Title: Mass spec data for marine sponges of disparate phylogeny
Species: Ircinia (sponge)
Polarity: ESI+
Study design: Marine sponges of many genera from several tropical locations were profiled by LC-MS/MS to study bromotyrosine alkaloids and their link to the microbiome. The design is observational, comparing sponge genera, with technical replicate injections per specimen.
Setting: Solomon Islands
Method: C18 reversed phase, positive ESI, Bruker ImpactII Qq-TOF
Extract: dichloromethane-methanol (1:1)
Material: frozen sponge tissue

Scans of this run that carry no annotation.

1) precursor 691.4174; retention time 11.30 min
[357.203,100];
[329.211,29];
[358.207,22];
[330.214,12];
[359.218,8];
[179.069,8];
[360.226,5];
[139.038,5];
[691.418,4];
[205.085,3]

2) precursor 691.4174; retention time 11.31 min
[357.204,100];
[329.211,38];
[358.207,20];
[330.215,13];
[179.070,9];
[359.219,8];
[139.038,7];
[360.226,5];
[205.086,4];
[691.419,4]

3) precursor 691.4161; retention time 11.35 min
[329.211,100];
[357.204,96];
[330.215,27];
[179.070,24];
[358.208,20];
[139.038,19];
[205.085,12];
[359.219,9];
[360.225,7];
[137.132,6]

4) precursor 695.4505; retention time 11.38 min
[329.211,100];
[330.214,23];
[179.070,23];
[139.038,14];
[205.085,11];
[357.204,7];
[367.188,7];
[358.207,6];
[177.054,4];
[137.132,4]

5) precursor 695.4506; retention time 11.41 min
[329.210,100];
[330.214,26];
[179.069,24];
[139.038,16];
[205.085,10];
[367.187,8];
[357.203,8];
[358.207,5];
[177.054,4];
[137.132,4]

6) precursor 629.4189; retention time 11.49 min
[301.216,100];
[329.211,98];
[179.070,26];
[330.214,23];
[302.219,22];
[139.039,16];
[205.086,11];
[177.163,5];
[177.054,5];
[137.132,4]

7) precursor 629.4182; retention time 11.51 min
[301.216,100];
[329.211,98];
[179.070,24];
[302.219,21];
[330.214,21];
[139.038,16];
[205.085,11];
[177.163,5];
[177.054,5];
[137.132,4]

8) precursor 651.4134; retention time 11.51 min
[651.416,100];
[351.193,10];
[323.198,8];
[329.211,3];
[352.197,2];
[324.201,2];
[301.216,1];
[341.209,1];
[179.070,1];
[302.219,1]

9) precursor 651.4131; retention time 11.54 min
[651.415,100];
[351.193,17];
[323.197,12];
[352.196,3];
[301.215,3];
[324.201,3];
[329.211,2];
[341.208,2];
[302.220,1];
[349.176,1]

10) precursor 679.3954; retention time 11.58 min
[351.192,100];
[381.203,23];
[352.196,22];
[329.211,17];
[301.216,8];
[330.214,7];
[179.070,6];
[382.206,5];
[190.023,4];
[349.177,4]

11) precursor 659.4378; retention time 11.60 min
[329.210,100];
[659.441,43];
[330.213,24];
[179.069,22];
[301.216,17];
[139.038,14];
[359.221,12];
[205.085,9];
[357.203,8];
[627.416,6]

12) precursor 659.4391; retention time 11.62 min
[329.210,100];
[659.441,44];
[330.214,22];
[179.069,20];
[139.038,14];
[359.221,13];
[301.216,13];
[205.085,9];
[357.203,7];
[627.416,6]

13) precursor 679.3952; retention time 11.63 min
[351.192,100];
[352.196,21];
[381.203,20];
[329.210,13];
[301.215,6];
[330.213,5];
[179.069,5];
[382.207,4]

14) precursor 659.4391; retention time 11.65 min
[329.211,100];
[659.443,44];
[330.215,23];
[179.070,22];
[359.222,19];
[139.038,14];
[301.216,13];
[205.085,10];
[357.204,8];
[627.417,6]

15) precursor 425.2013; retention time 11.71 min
[99.044,100];
[425.202,45];
[327.165,26];
[291.189,13];
[329.162,9];
[100.047,5];
[328.168,5];
[391.212,4];
[248.147,4]

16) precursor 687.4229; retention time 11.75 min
[359.221,100];
[329.211,42];
[360.225,24];
[357.203,15];
[351.193,12];
[179.070,10];
[330.214,9];
[139.038,8];
[299.200,8];
[137.132,5]

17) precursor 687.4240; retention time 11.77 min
[359.221,100];
[329.211,38];
[360.225,24];
[179.070,10];
[357.203,9];
[330.214,9];
[299.200,7];
[351.193,7];
[139.038,6];
[137.132,5]

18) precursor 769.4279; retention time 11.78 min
[381.203,100];
[411.214,45];
[382.206,23];
[412.218,10];
[769.428,9];
[220.033,6];
[367.187,5];
[413.227,4];
[329.211,4];
[359.221,3]

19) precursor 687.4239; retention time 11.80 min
[359.221,100];
[329.210,38];
[360.224,23];
[179.070,10];
[330.214,8];
[299.200,8];
[357.203,8];
[351.193,7];
[139.039,6];
[137.132,5]

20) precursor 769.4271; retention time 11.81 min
[381.203,100];
[411.214,45];
[382.207,24];
[769.430,11];
[412.217,10];
[220.034,7];
[413.227,7];
[367.187,6];
[359.221,4];
[329.211,4]

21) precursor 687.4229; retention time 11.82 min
[359.221,100];
[329.211,41];
[360.225,23];
[179.070,11];
[330.215,9];
[351.193,8];
[357.203,8];
[139.038,7];
[299.201,7];
[137.132,5]

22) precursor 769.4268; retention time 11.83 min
[381.204,100];
[411.214,43];
[382.207,22];
[412.217,12];
[769.430,11];
[220.034,7];
[367.188,7];
[413.228,6];
[329.211,6];
[359.222,5]

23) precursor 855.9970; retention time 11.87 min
[329.212,100];
[527.293,68];
[527.795,43];
[691.898,39];
[691.395,37];
[381.204,27];
[330.215,26];
[528.295,22];
[179.070,17];
[692.399,14]

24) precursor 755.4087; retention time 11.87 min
[381.204,100];
[395.220,28];
[427.210,28];
[411.215,27];
[382.208,26];
[367.188,25];
[397.186,19];
[429.225,14];
[329.211,14];
[755.416,10]

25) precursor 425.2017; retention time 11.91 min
[99.044,100];
[425.202,45];
[327.165,23];
[291.188,14];
[329.162,8];
[328.169,4];
[100.047,4];
[248.146,4]

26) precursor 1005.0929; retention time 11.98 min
[512.286,100];
[512.788,67];
[676.388,53];
[676.890,49];
[329.210,42];
[513.290,24];
[677.391,23];
[330.214,10];
[840.993,10];
[840.490,9]

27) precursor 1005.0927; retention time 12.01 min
[512.286,100];
[512.788,69];
[676.389,54];
[676.891,50];
[329.210,42];
[513.290,24];
[677.392,24];
[330.214,10];
[840.994,10];
[840.491,8]

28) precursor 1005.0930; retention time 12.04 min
[512.286,100];
[512.788,73];
[676.388,56];
[676.890,51];
[329.210,47];
[513.289,27];
[677.392,24];
[840.994,9];
[330.214,9];
[840.491,9]

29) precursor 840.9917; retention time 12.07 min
[329.211,100];
[676.388,51];
[676.891,45];
[512.286,43];
[512.789,34];
[330.214,26];
[677.393,23];
[179.070,20];
[513.290,13];
[713.374,13]

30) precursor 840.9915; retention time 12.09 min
[329.211,100];
[676.389,55];
[512.286,48];
[676.890,43];
[512.788,30];
[330.214,25];
[677.392,25];
[179.070,19];
[713.374,14];
[513.290,13]

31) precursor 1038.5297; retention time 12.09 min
[710.327,100];
[711.330,55];
[713.334,22];
[712.334,15];
[329.210,14];
[706.332,13];
[707.335,10];
[1038.532,10];
[708.333,9];
[724.343,7]

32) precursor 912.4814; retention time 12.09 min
[912.484,100];
[868.494,69];
[511.286,47];
[869.497,36];
[452.213,21];
[329.210,20];
[453.218,17];
[870.497,15];
[512.288,15];
[510.278,7]

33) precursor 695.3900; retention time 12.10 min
[367.188,100];
[368.191,22];
[329.211,12];
[176.008,5];
[177.015,5];
[351.193,5];
[385.199,4]

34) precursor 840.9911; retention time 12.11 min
[329.211,100];
[676.389,52];
[512.287,47];
[676.891,42];
[512.788,33];
[179.069,21];
[677.392,20];
[330.214,18];
[513.291,13];
[713.373,12]

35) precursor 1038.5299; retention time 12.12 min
[710.327,100];
[711.330,54];
[713.335,21];
[712.334,15];
[329.211,14];
[706.332,12];
[1038.531,11];
[708.333,9];
[707.335,8];
[1035.539,7]

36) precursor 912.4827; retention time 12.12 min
[912.484,100];
[868.494,65];
[511.287,46];
[869.497,39];
[452.213,25];
[329.211,21];
[453.219,19];
[512.289,15];
[870.499,15];
[809.420,8]

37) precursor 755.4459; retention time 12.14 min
[427.244,100];
[425.229,60];
[428.248,25];
[395.219,23];
[427.210,22];
[426.233,20];
[351.193,16];
[363.193,9];
[396.222,6];
[329.211,6]

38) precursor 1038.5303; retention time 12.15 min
[710.327,100];
[711.331,54];
[713.335,21];
[712.334,15];
[329.211,14];
[706.332,12];
[1038.532,10];
[708.333,9];
[707.335,8];
[724.343,6]

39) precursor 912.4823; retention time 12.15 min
[912.484,100];
[868.495,70];
[511.286,47];
[869.497,43];
[452.213,28];
[453.220,20];
[329.211,20];
[512.289,16];
[870.496,16];
[510.279,7]

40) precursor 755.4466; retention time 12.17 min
[427.245,100];
[425.229,69];
[428.249,26];
[395.219,25];
[427.209,24];
[426.233,21];
[351.193,15];
[363.192,9];
[329.211,8];
[429.224,7]

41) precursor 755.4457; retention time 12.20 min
[427.245,100];
[425.229,77];
[427.210,29];
[428.248,25];
[395.219,25];
[426.233,24];
[351.193,15];
[329.211,11];
[363.193,9];
[428.213,8]

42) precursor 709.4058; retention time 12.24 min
[381.203,100];
[367.187,33];
[382.207,23];
[329.211,14];
[368.191,5];
[330.214,4];
[190.022,3];
[179.070,3];
[383.212,3];
[351.192,3]

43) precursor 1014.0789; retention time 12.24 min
[329.210,100];
[330.214,23];
[713.335,14];
[714.339,6];
[715.332,5];
[179.070,5]

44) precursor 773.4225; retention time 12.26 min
[445.220,100];
[367.187,51];
[446.223,26];
[427.208,24];
[413.193,13];
[368.191,11];
[223.021,9];
[329.211,9];
[253.031,8];
[351.193,8]

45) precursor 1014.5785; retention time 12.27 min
[329.210,100];
[330.214,22];
[713.335,12];
[715.333,6];
[714.338,6];
[179.070,5]

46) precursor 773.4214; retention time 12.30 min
[445.219,100];
[367.188,49];
[427.209,23];
[446.223,23];
[413.193,11];
[368.191,11];
[223.021,9];
[329.211,9];
[253.031,7];
[428.212,6]

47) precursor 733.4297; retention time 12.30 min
[329.211,100];
[179.070,21];
[330.214,21];
[139.038,12];
[205.085,9];
[177.054,4];
[137.132,3]

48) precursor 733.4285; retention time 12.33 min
[329.210,100];
[330.214,22];
[179.070,20];
[139.038,13];
[205.085,8];
[137.132,3];
[177.054,3]

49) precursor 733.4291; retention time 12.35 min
[329.211,100];
[330.214,22];
[179.070,22];
[139.039,14];
[205.085,10];
[137.132,3];
[177.054,3]

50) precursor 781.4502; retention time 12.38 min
[329.211,100];
[453.249,23];
[179.070,23];
[330.215,22];
[139.038,14];
[205.086,8];
[454.253,6];
[381.204,5];
[203.179,4];
[137.132,4]

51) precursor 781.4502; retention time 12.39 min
[329.211,100];
[453.248,23];
[179.070,23];
[330.214,21];
[139.038,13];
[205.086,10];
[454.252,6];
[137.132,5];
[203.179,4];
[381.204,4]

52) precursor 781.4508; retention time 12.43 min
[329.210,100];
[179.070,23];
[330.214,22];
[453.248,21];
[139.038,14];
[205.085,9];
[454.252,6];
[137.132,4];
[203.179,4];
[177.054,4]

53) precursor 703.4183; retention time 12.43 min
[329.210,100];
[179.070,22];
[330.214,22];
[139.038,15];
[205.085,11];
[315.195,6];
[177.054,4]

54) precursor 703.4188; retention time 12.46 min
[329.211,100];
[330.214,22];
[179.070,21];
[139.038,14];
[205.086,9];
[315.195,6];
[177.054,3];
[137.132,3]

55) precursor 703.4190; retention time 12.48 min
[329.211,100];
[179.070,23];
[330.214,22];
[139.038,14];
[205.085,10];
[315.195,6];
[177.054,4];
[137.132,4]

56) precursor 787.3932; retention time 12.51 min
[395.219,100];
[396.223,23];
[397.199,14];
[415.165,9];
[315.196,7];
[329.212,5];
[787.397,4]

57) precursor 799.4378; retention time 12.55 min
[395.219,100];
[396.223,24];
[427.209,12];
[397.199,8];
[799.440,5];
[315.196,4]

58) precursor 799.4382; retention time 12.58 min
[395.218,100];
[396.222,26];
[427.208,11];
[397.199,7];
[799.440,5];
[315.195,4]

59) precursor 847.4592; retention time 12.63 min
[395.218,100];
[475.229,47];
[396.222,26];
[415.163,19];
[427.208,13];
[476.234,12];
[847.460,8];
[397.198,7];
[457.220,5];
[459.233,4]

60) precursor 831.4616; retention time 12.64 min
[395.218,100];
[396.222,22];
[397.198,15];
[427.208,10];
[415.164,4];
[457.219,4]

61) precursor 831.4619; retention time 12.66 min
[395.218,100];
[396.222,25];
[397.198,18];
[427.208,9];
[363.192,7];
[415.163,4];
[315.195,4];
[459.235,4];
[398.201,4];
[457.219,3]

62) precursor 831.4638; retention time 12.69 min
[395.219,100];
[396.222,25];
[397.199,18];
[363.192,18];
[427.209,10];
[459.235,8];
[415.165,5];
[364.196,5];
[457.220,4];
[315.195,3]

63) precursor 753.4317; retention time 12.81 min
[395.220,100];
[363.193,29];
[396.223,24];
[359.222,20];
[381.204,15];
[750.478,7];
[364.197,7];
[749.475,5];
[209.081,5];
[360.225,5]

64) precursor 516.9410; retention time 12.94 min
[242.973,100];
[244.970,80];
[179.002,48];
[206.996,40];
[143.025,26];
[180.998,25];
[208.993,18];
[246.967,14];
[516.942,12];
[243.977,8]

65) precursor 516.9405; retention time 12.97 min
[242.973,100];
[244.970,81];
[179.001,55];
[206.996,41];
[143.025,29];
[180.999,26];
[208.994,22];
[246.967,14];
[516.941,13];
[144.032,8]

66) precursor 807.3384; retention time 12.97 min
[415.163,100];
[417.161,26];
[416.167,24];
[418.164,5];
[395.179,4];
[807.338,4];
[393.182,4]

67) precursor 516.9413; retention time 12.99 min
[242.973,100];
[244.970,78];
[179.002,62];
[206.997,48];
[143.025,33];
[180.998,31];
[208.994,25];
[246.967,13];
[516.941,11];
[243.977,10]

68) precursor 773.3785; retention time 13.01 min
[415.164,100];
[381.203,37];
[417.161,31];
[416.167,24];
[382.206,7];
[418.164,7];
[359.221,5];
[184.073,4];
[383.138,4];
[773.376,4]

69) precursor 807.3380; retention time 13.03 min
[415.164,100];
[417.162,25];
[416.168,22];
[418.165,6];
[395.180,5];
[807.340,4];
[411.213,4];
[393.182,4];
[381.203,4]

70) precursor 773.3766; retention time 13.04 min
[415.164,100];
[381.204,43];
[417.161,31];
[416.168,22];
[382.206,10];
[359.221,7];
[418.165,6];
[445.220,5];
[433.173,4];
[184.073,4]

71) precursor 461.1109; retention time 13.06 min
[432.274,100];
[114.054,48];
[433.277,18];
[219.064,6];
[400.248,6];
[461.112,5];
[459.114,4]

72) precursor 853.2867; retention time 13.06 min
[415.165,100];
[459.114,70];
[461.112,64];
[417.163,27];
[416.168,23];
[460.117,16];
[462.115,13];
[411.215,9];
[853.289,9];
[418.166,7]

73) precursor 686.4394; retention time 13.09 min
[686.443,100];
[654.417,18];
[655.420,9];
[359.222,8];
[360.225,3];
[656.423,2];
[329.211,2]

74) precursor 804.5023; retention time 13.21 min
[411.214,100];
[412.218,57];
[413.220,18];
[220.034,9];
[804.506,7];
[769.480,7];
[415.165,5];
[770.483,5];
[801.448,4];
[772.479,3]

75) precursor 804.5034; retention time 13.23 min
[411.213,100];
[412.217,58];
[413.220,18];
[769.478,10];
[220.033,9];
[804.504,8];
[770.481,6];
[415.164,5];
[801.446,4];
[772.479,3]

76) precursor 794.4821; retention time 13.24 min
[411.213,100];
[389.231,48];
[412.217,21];
[390.235,11];
[325.179,7];
[220.033,6];
[357.205,6];
[402.208,6];
[403.212,3];
[191.179,3]

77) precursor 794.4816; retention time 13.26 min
[411.214,100];
[389.232,41];
[412.217,20];
[390.236,10];
[220.034,7];
[325.180,6];
[357.206,6];
[402.210,4];
[199.061,3]

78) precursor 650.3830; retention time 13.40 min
[650.384,100]

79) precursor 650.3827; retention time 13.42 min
[650.385,100];
[184.072,1]

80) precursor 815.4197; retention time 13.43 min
[411.215,100];
[412.218,25];
[427.191,22];
[329.211,8];
[815.426,7];
[184.074,6];
[220.035,6];
[428.193,4];
[413.219,3];
[812.493,3]

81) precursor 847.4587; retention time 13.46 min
[411.215,100];
[412.217,26];
[445.220,11];
[427.193,10];
[459.236,6];
[220.033,4];
[847.468,4];
[413.221,4];
[184.073,3]

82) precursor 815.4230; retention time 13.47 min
[411.214,100];
[412.218,26];
[427.192,16];
[329.211,12];
[220.034,7];
[815.423,6];
[184.073,5];
[413.221,4];
[445.218,4];
[428.196,3]

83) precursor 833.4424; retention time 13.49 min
[411.214,100];
[412.217,23];
[445.220,12];
[427.193,9];
[220.034,5]

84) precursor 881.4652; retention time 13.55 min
[445.219,100];
[459.235,73];
[446.223,25];
[460.239,19];
[461.194,16];
[253.031,8];
[427.209,7];
[881.466,7];
[413.193,4];
[462.197,4]

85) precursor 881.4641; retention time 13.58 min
[445.219,100];
[459.235,77];
[446.223,25];
[460.238,20];
[461.193,16];
[427.208,8];
[253.032,7];
[881.467,6];
[413.194,4];
[447.225,4]

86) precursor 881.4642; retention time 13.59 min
[445.220,100];
[459.235,82];
[446.223,23];
[460.239,19];
[461.193,18];
[253.032,9];
[881.466,6];
[427.209,6];
[413.193,6];
[447.226,4]

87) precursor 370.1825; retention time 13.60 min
[370.184,100];
[341.212,14];
[180.010,9];
[181.018,7];
[95.086,6];
[189.054,6];
[183.028,6]

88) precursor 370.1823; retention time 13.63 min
[370.184,100];
[341.211,16];
[181.018,8];
[180.011,8];
[137.132,6];
[95.085,6];
[223.098,6];
[189.055,6];
[217.085,5]

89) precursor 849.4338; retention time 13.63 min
[445.220,100];
[427.201,32];
[446.223,27];
[411.214,13];
[253.031,12];
[428.205,8];
[849.437,7];
[459.236,6];
[413.193,5];
[447.225,4]

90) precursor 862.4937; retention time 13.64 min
[423.238,100];
[445.219,81];
[391.211,63];
[359.185,31];
[424.241,28];
[446.223,19];
[459.236,18];
[392.215,16];
[137.132,13];
[436.247,10]

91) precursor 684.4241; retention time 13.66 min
[684.427,100];
[654.416,4]

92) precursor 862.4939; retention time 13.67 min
[423.238,100];
[445.220,85];
[391.211,54];
[424.241,27];
[359.185,27];
[459.235,18];
[446.222,17];
[392.216,12];
[137.132,11];
[177.164,9]

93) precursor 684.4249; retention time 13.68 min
[684.427,100];
[654.416,4]

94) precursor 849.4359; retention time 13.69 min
[445.220,100];
[427.202,28];
[446.223,25];
[253.032,10];
[849.438,8];
[411.215,8];
[428.205,7];
[424.240,5];
[413.195,5];
[459.237,5]

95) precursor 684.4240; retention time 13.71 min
[684.427,100];
[654.416,7];
[655.421,3]

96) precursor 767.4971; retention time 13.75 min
[767.500,100];
[445.219,12];
[764.487,7];
[184.074,5];
[765.485,5];
[509.491,4];
[763.484,4]

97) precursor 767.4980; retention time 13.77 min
[767.499,100];
[445.219,9];
[184.072,7];
[764.489,5];
[765.482,4];
[509.492,4];
[446.223,4]

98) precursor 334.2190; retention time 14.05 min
[334.220,100];
[124.022,12];
[314.276,12];
[240.240,10];
[138.036,9];
[201.163,8];
[125.028,8];
[185.132,7];
[206.098,6];
[255.211,6]

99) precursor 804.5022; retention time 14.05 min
[804.504,100];
[329.211,25];
[772.479,24];
[690.417,19];
[341.212,15];
[785.421,15];
[667.399,15];
[431.240,15];
[802.495,13];
[708.425,12]

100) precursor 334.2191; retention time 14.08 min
[334.220,100];
[124.022,12];
[185.132,10];
[138.037,10];
[314.278,10];
[240.240,9];
[125.029,9];
[255.209,9];
[95.086,8];
[201.163,6]

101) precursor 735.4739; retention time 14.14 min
[735.473,100];
[184.072,28];
[732.454,6];
[733.458,6];
[731.470,5]

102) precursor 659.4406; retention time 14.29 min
[659.443,100];
[627.415,16];
[643.399,7];
[628.418,6];
[177.163,6];
[656.423,4];
[657.430,4]

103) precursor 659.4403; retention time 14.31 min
[659.442,100];
[627.416,15];
[628.419,8];
[643.401,6];
[177.164,4]

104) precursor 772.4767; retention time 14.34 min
[772.480,100];
[184.073,13];
[740.455,13];
[709.434,11];
[770.426,7];
[741.456,6];
[769.480,6];
[770.476,5];
[710.439,5];
[578.241,4]

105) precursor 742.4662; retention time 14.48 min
[742.468,100];
[109.101,12];
[184.073,9];
[384.252,6];
[740.452,6];
[149.096,5];
[349.273,4];
[383.244,3];
[137.132,3]

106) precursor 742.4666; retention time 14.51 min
[742.468,100];
[109.101,8];
[740.452,8];
[184.073,7];
[384.252,5];
[177.164,3];
[383.246,3];
[149.095,3];
[548.264,3];
[349.271,3]

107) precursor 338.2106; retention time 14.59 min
[338.211,100];
[148.038,11];
[188.071,5]

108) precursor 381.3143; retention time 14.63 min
[352.227,100];
[192.065,76];
[381.315,64];
[227.143,37];
[363.304,36];
[178.050,35];
[209.132,22];
[228.101,21];
[233.117,21];
[162.055,19]

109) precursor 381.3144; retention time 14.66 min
[352.227,100];
[192.065,78];
[178.050,28];
[162.055,17];
[381.316,15];
[228.101,14];
[229.109,13];
[227.143,10];
[209.133,9];
[163.062,9]

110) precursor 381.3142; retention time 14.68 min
[352.228,100];
[192.065,77];
[178.050,27];
[162.055,18];
[228.102,14];
[353.231,11];
[229.109,10];
[163.062,7];
[193.072,7];
[381.317,6]

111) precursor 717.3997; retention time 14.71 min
[717.399,100];
[714.436,18];
[715.437,17];
[137.132,13];
[184.073,12];
[667.364,12];
[163.148,11];
[715.389,11];
[177.164,9];
[123.117,8]

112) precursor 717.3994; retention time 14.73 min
[717.400,100];
[714.436,20];
[137.132,19];
[184.073,17];
[177.163,15];
[163.148,13];
[715.442,13];
[95.085,11];
[667.365,10];
[567.257,10]

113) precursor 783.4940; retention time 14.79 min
[751.469,100];
[752.472,56];
[753.476,14];
[184.073,11];
[783.495,8];
[351.193,7];
[523.510,6];
[423.177,6];
[719.445,6];
[781.473,5]

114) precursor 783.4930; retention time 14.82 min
[751.468,100];
[752.472,47];
[753.474,12];
[184.073,8];
[783.489,6];
[719.442,5];
[523.508,5];
[351.192,4];
[593.323,4];
[720.445,3]

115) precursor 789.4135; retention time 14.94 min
[570.269,100];
[760.440,89];
[600.279,64];
[184.072,40];
[650.383,33];
[337.179,27];
[387.215,21];
[786.493,21];
[789.415,19];
[329.210,19]

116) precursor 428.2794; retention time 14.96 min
[428.279,100];
[426.301,23];
[236.092,20];
[396.254,18];
[237.095,5];
[222.076,5]

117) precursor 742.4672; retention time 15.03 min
[742.469,100];
[184.073,10];
[384.253,5];
[383.245,4];
[740.386,3];
[177.164,3];
[739.384,3]

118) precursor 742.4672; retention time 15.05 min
[742.468,100];
[184.073,12];
[383.244,5];
[384.253,5];
[739.382,4]
